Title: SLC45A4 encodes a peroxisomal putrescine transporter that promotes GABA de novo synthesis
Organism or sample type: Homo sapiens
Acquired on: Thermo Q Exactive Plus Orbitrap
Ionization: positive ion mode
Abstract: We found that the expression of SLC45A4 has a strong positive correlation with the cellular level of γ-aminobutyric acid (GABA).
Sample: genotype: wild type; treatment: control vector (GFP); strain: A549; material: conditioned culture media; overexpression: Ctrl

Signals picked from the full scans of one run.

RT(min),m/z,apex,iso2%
0.04,280.954,4.6e4,-
0.06,162.907,1.0e5,-
0.26,201.997,3.8e4,-
0.62,488.395,4.2e4,-
0.87,416.249,4.0e4,-
0.93,225.029,4.1e4,-
0.98,393.298,4.3e4,-
1.14,801.552,4.8e4,-
1.15,490.345,5.0e4,-
1.16,508.319,8.3e4,-
1.16,444.379,7.7e4,-
1.16,493.329,5.6e4,-
1.16,698.499,4.6e4,-
1.16,543.343,4.4e4,-
1.16,473.317,4.2e4,-
1.17,502.317,7.9e4,-
1.17,392.288,7.3e4,-
1.17,209.154,6.0e4,-
1.17,384.347,5.9e4,-
1.18,394.353,8.1e4,-
1.18,121.065,7.8e4,-
1.18,317.209,4.6e4,-
1.19,383.279,1.8e5,-
1.19,422.347,6.6e4,-
1.19,491.292,6.2e4,-
1.19,744.509,5.1e4,-
1.19,311.219,4.1e4,-
1.19,482.405,7.4e4,-
1.19,227.128,7.3e4,-
1.19,788.536,7.3e4,-
1.19,487.297,7.3e4,-
1.19,446.254,7.2e4,-
1.19,341.316,6.8e4,-
1.19,370.295,5.2e4,-
1.19,802.554,4.9e4,-
1.19,475.297,4.3e4,-
1.20,394.316,1.7e5,-
1.20,361.234,1.6e5,-
1.20,397.306,1.1e5,-
1.20,545.350,1.0e5,-
1.20,768.538,8.9e4,-
1.20,458.347,8.9e4,-
1.20,502.374,7.6e4,-
1.20,526.431,6.7e4,-
1.20,414.321,6.5e4,-
1.20,227.200,5.9e4,-
1.20,378.321,5.6e4,-
1.20,468.390,5.2e4,-
1.20,678.476,5.1e4,-
1.20,510.401,5.1e4,-
1.20,471.330,5.1e4,-
1.20,352.321,4.1e4,-
1.20,267.172,4.0e4,-
1.20,350.290,1.6e5,-
1.20,614.447,9.0e4,-
1.20,441.332,8.5e4,-
1.20,438.379,7.9e4,-
1.20,597.340,6.7e4,-
1.20,355.246,6.4e4,-
1.20,641.366,6.0e4,-
1.20,590.426,6.0e4,-
1.20,428.337,5.2e4,-
1.20,792.628,4.9e4,-
1.21,537.340,1.4e5,-
1.21,438.343,1.4e5,-
1.21,482.369,1.2e5,-
1.21,244.191,1.1e5,-
1.21,526.395,9.7e4,-
1.21,702.500,9.5e4,-
1.21,570.422,9.3e4,-
1.21,453.168,8.1e4,-
1.21,766.524,7.5e4,-
1.21,810.550,7.2e4,-
1.21,546.400,6.4e4,-
1.21,553.314,6.4e4,-
1.21,742.495,6.0e4,-
1.21,466.374,5.9e4,-
1.21,556.442,5.4e4,-
1.21,354.264,5.3e4,-
1.21,424.363,5.3e4,-
1.21,509.284,4.8e4,-
1.21,832.562,4.8e4,-
1.21,352.306,4.3e4,-
1.21,362.370,4.2e4,-
1.21,158.096,4.2e4,-
1.21,686.505,3.8e4,-
1.21,449.349,1.3e5,-
1.21,658.474,1.0e5,-
1.21,581.366,9.8e4,-
1.21,460.270,9.7e4,-
1.21,427.305,7.9e4,-
1.21,625.392,7.7e4,-
1.21,669.418,6.4e4,-
1.21,698.468,5.8e4,-
1.21,634.452,5.7e4,-
1.21,454.291,5.2e4,-
1.22,429.803,1.0e5,-
1.22,786.517,6.2e4,-
1.22,570.457,4.6e4,-
1.22,228.196,1.5e5,-
